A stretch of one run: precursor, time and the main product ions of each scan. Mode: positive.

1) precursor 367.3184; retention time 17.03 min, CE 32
mz | I(rel)
----- | -----
80.948 | 58
90.977 | 27
335.174 | 73
338.934 | 82
367.319 | 999

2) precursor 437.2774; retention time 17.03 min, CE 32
mz | I(rel)
----- | -----
80.947 | 130
118.886 | 114
130.999 | 147
145.016 | 124
158.995 | 238
170.993 | 135
173.009 | 266
174.990 | 242
177.005 | 193
181.052 | 109
185.010 | 173
187.024 | 158
189.003 | 341
203.020 | 131
341.198 | 843
359.210 | 999
373.227 | 185
377.214 | 338

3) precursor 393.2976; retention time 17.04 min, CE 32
mz | I(rel)
----- | -----
80.948 | 23
82.945 | 17
178.903 | 13
259.240 | 12
267.987 | 12
281.172 | 37
353.676 | 13
393.301 | 999

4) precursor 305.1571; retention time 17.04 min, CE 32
mz | I(rel)
----- | -----
51.940 | 46
67.935 | 77
68.943 | 9
82.945 | 8
84.938 | 30
90.977 | 10
96.938 | 10
102.948 | 17
184.862 | 14
185.871 | 8
200.859 | 15
201.866 | 84
202.874 | 218
203.880 | 70
204.882 | 9
216.889 | 40
217.855 | 26
218.868 | 267
219.876 | 94
220.884 | 344
220.933 | 11
221.882 | 39
230.867 | 24
232.882 | 22
234.899 | 58
236.876 | 12
242.905 | 41
248.876 | 13
258.848 | 9
259.841 | 10
272.952 | 14
276.852 | 15
277.852 | 28
290.962 | 105
291.961 | 15
305.158 | 999

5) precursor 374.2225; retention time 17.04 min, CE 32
mz | I(rel)
----- | -----
62.058 | 33
80.948 | 138
90.977 | 91
117.946 | 37
129.983 | 81
135.957 | 65
147.960 | 42
154.019 | 79
155.962 | 151
168.035 | 110
169.978 | 55
170.996 | 57
171.994 | 140
173.010 | 52
174.989 | 68
175.989 | 93
182.050 | 94
186.009 | 132
189.006 | 49
190.003 | 295
200.025 | 109
203.982 | 41
204.020 | 68
226.040 | 57
240.058 | 74
246.065 | 43
254.073 | 39
256.085 | 60
284.115 | 37
308.141 | 52
335.975 | 36
336.147 | 56
338.166 | 179
340.181 | 165
342.198 | 556
360.207 | 999

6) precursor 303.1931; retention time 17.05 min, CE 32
mz | I(rel)
----- | -----
80.948 | 453
199.873 | 136
200.881 | 583
214.915 | 178
216.875 | 515
217.885 | 167
218.891 | 905
226.881 | 153
229.849 | 138
231.876 | 145
232.898 | 380
244.889 | 731
256.839 | 171
256.892 | 194
257.842 | 426
260.886 | 229
271.156 | 196
274.843 | 204
274.909 | 999
275.855 | 538

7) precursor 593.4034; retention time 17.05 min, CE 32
mz | I(rel)
----- | -----
80.948 | 130
104.946 | 51
180.865 | 47
302.799 | 96
436.113 | 117
476.134 | 61
491.143 | 50
492.173 | 211
593.401 | 999

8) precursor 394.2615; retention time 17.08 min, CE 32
mz | I(rel)
----- | -----
131.000 | 66
143.001 | 70
147.991 | 59
153.020 | 96
155.995 | 279
157.017 | 112
158.011 | 554
159.990 | 95
162.005 | 93
167.037 | 169
170.011 | 847
171.033 | 77
172.027 | 370
174.006 | 923
176.022 | 166
181.052 | 190
184.027 | 999
186.042 | 235
188.022 | 905
195.069 | 163
198.043 | 617
200.060 | 58
202.037 | 390
209.084 | 127
212.058 | 276
216.054 | 108
224.058 | 65
226.073 | 164
240.089 | 291
254.105 | 290
268.121 | 127
282.135 | 186
296.152 | 321
310.168 | 153
392.248 | 63
394.262 | 941

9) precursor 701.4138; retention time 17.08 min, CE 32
mz | I(rel)
----- | -----
77.930 | 33
80.948 | 31
361.326 | 25
362.334 | 29
701.410 | 999

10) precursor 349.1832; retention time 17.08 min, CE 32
mz | I(rel)
----- | -----
131.005 | 8
139.016 | 18
164.986 | 8
200.878 | 27
216.873 | 22
218.887 | 25
272.982 | 75
302.781 | 17
302.948 | 37
320.953 | 34
349.182 | 999

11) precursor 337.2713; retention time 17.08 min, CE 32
mz | I(rel)
----- | -----
51.940 | 72
57.070 | 45
67.935 | 117
79.872 | 47
80.948 | 106
83.086 | 47
84.938 | 83
109.102 | 51
184.863 | 60
190.875 | 87
200.880 | 65
201.867 | 169
202.874 | 745
203.880 | 160
208.884 | 74
216.885 | 153
218.867 | 999
219.873 | 253
220.884 | 724
230.869 | 119
234.900 | 126
242.907 | 208
258.864 | 189
272.950 | 126
276.873 | 57
276.940 | 63
290.964 | 643
291.961 | 93
302.809 | 72
308.903 | 197
308.978 | 558
309.976 | 87
320.956 | 78
322.916 | 92

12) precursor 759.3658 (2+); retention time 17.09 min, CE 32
mz | I(rel)
----- | -----
124.999 | 42
184.036 | 48
184.074 | 999
297.807 | 44
303.804 | 51
307.802 | 54
308.808 | 58
375.731 | 46
377.880 | 67
380.735 | 54
397.907 | 42
405.873 | 109
423.892 | 61
435.920 | 72
437.915 | 88
439.914 | 337
440.920 | 53
453.918 | 79
538.862 | 47
575.485 | 52
584.897 | 61
595.892 | 62
596.900 | 240
597.894 | 52
598.687 | 68
598.891 | 793
599.898 | 215
600.894 | 92
612.883 | 96
613.898 | 90
614.910 | 57
755.872 | 56
918.839 | 57
919.817 | 45
1493.960 | 57
1494.988 | 61

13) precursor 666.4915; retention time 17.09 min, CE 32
mz | I(rel)
----- | -----
80.948 | 855
88.880 | 517
397.434 | 588
481.290 | 630
523.457 | 507
662.612 | 548
666.482 | 999

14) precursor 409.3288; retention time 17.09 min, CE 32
mz | I(rel)
----- | -----
102.323 | 12
409.329 | 999

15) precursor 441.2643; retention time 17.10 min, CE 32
mz | I(rel)
----- | -----
146.975 | 88
171.007 | 272
189.017 | 160
315.156 | 999
365.214 | 91
367.229 | 174
385.240 | 236
393.247 | 98
395.258 | 290
413.268 | 560

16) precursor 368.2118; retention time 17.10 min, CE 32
mz | I(rel)
----- | -----
80.947 | 31
129.982 | 62
135.955 | 56
153.966 | 29
154.018 | 33
155.961 | 132
168.033 | 39
169.976 | 61
171.992 | 116
174.988 | 37
175.986 | 72
182.048 | 50
184.073 | 133
186.009 | 148
189.006 | 51
190.004 | 267
196.065 | 39
200.022 | 100
203.018 | 30
204.016 | 99
212.022 | 36
214.037 | 52
226.039 | 51
232.046 | 31
240.052 | 61
254.069 | 50
256.085 | 31
268.086 | 62
270.098 | 50
283.171 | 73
309.276 | 71
312.176 | 32
362.155 | 45
364.174 | 62
366.198 | 140
368.207 | 999

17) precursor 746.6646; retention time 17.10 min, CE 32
mz | I(rel)
----- | -----
80.947 | 120
163.036 | 104
184.073 | 404
193.935 | 116
360.322 | 452
409.328 | 999

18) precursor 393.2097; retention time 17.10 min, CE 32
mz | I(rel)
----- | -----
80.948 | 31
99.063 | 25
117.093 | 14
149.060 | 32
349.413 | 23
353.674 | 21
393.207 | 999

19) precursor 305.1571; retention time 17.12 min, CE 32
mz | I(rel)
----- | -----
51.940 | 41
67.935 | 75
68.942 | 10
80.948 | 11
82.945 | 8
83.930 | 8
84.938 | 30
90.977 | 14
102.948 | 17
184.862 | 17
200.858 | 15
201.865 | 85
202.873 | 219
203.880 | 70
204.882 | 9
216.889 | 34
217.859 | 16
218.868 | 270
219.875 | 91
220.884 | 342
220.934 | 14
221.885 | 37
230.865 | 28
232.882 | 22
234.900 | 59
236.879 | 14
242.905 | 43
248.876 | 10
258.842 | 11
259.840 | 11
272.952 | 12
276.856 | 21
277.850 | 29
290.964 | 94
291.962 | 10
305.158 | 999

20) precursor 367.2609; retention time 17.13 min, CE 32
mz | I(rel)
----- | -----
80.948 | 708
82.945 | 316
90.977 | 336
137.172 | 233
138.056 | 243
158.965 | 388
184.076 | 300
185.010 | 251
189.006 | 332
220.870 | 522
306.676 | 259
320.920 | 390
338.930 | 999
342.215 | 526

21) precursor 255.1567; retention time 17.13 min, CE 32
mz | I(rel)
----- | -----
76.933 | 435
80.948 | 999
87.080 | 778
98.985 | 314
127.040 | 128
166.943 | 147
180.928 | 135
189.007 | 167
196.956 | 381
212.881 | 649
223.096 | 314
225.041 | 219
227.024 | 228
230.895 | 153
241.038 | 435

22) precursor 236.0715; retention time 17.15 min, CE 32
mz | I(rel)
----- | -----
51.941 | 144
70.091 | 63
75.936 | 105
77.087 | 58
80.948 | 215
82.945 | 139
83.930 | 256
90.977 | 84
95.086 | 69
101.941 | 152
104.948 | 101
105.033 | 94
106.944 | 118
106.964 | 192
107.962 | 999
108.960 | 260
118.943 | 130
119.951 | 173
121.978 | 88
125.972 | 375
127.968 | 123
130.944 | 230
144.960 | 128
147.992 | 79
155.999 | 79
174.006 | 750
175.995 | 108
176.023 | 319
188.023 | 67
189.958 | 140
207.968 | 288
221.953 | 131
222.032 | 82
222.950 | 77

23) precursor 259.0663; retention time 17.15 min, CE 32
mz | I(rel)
----- | -----
58.065 | 24
67.935 | 34
80.948 | 35
82.944 | 30
153.004 | 25
167.020 | 111
170.117 | 30
183.016 | 63
185.030 | 316
197.030 | 158
199.056 | 24
201.023 | 85
201.866 | 71
203.883 | 37
212.980 | 21
213.025 | 37
215.040 | 999
218.868 | 127
219.877 | 159
220.884 | 50
227.045 | 89
231.039 | 38
232.881 | 22
245.051 | 984
245.108 | 42

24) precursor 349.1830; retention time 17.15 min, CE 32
mz | I(rel)
----- | -----
56.984 | 7
64.978 | 10
80.947 | 17
139.015 | 21
197.950 | 7
200.879 | 27
216.872 | 20
218.888 | 21
268.990 | 7
272.982 | 70
302.802 | 20
302.946 | 32
317.210 | 8
320.961 | 36
349.183 | 999

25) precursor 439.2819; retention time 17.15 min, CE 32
mz | I(rel)
----- | -----
80.948 | 33
90.977 | 18
184.072 | 55
302.685 | 15
313.139 | 25
315.155 | 67
361.215 | 18
423.306 | 25
423.803 | 40
439.277 | 999

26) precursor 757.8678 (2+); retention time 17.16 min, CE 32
mz | I(rel)
----- | -----
108.581 | 76
184.074 | 660
291.808 | 111
332.796 | 79
372.712 | 158
374.730 | 120
377.872 | 131
397.906 | 114
405.867 | 129
435.928 | 133
437.923 | 161
439.916 | 381
453.923 | 166
464.510 | 103
538.884 | 116
582.870 | 101
584.904 | 117
594.896 | 364
595.916 | 86
596.900 | 329
598.893 | 999
599.890 | 220
612.905 | 463
757.863 | 851
771.887 | 125
916.843 | 252
917.817 | 173
1016.213 | 94
1435.555 | 95

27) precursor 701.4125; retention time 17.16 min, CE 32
mz | I(rel)
----- | -----
51.061 | 469
80.947 | 700
184.074 | 999
302.790 | 561

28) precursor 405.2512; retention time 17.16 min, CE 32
mz | I(rel)
----- | -----
80.948 | 512
145.175 | 372
149.024 | 458
173.011 | 450
174.991 | 635
185.015 | 552
189.005 | 727
307.318 | 406
341.201 | 863
359.208 | 999
377.218 | 423

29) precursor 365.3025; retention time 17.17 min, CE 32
mz | I(rel)
----- | -----
80.948 | 85
82.944 | 20
90.976 | 48
138.055 | 52
158.964 | 28
184.074 | 59
196.830 | 15
200.859 | 41
201.864 | 22
202.873 | 192
203.054 | 23
203.879 | 32
218.868 | 409
219.871 | 52
220.884 | 169
221.882 | 23
230.864 | 28
232.884 | 20
318.919 | 145
336.932 | 739
337.933 | 120
350.955 | 20
365.302 | 999

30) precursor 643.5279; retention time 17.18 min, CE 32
mz | I(rel)
----- | -----
80.948 | 16
160.869 | 14
160.895 | 12
341.305 | 17
350.050 | 12
643.535 | 999

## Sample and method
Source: Homo sapiens
Mass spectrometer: Thermo Q Exactive HF-X Orbitrap
This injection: clinical group: normal semen quality; birth outcome: Not-live birth; material: seminal plasma; chromatography: Reversed phase; Acquity UPLC HSS T3 C18 (100 x 2.1mm, 1.8um); seminal quality: NSQ
Data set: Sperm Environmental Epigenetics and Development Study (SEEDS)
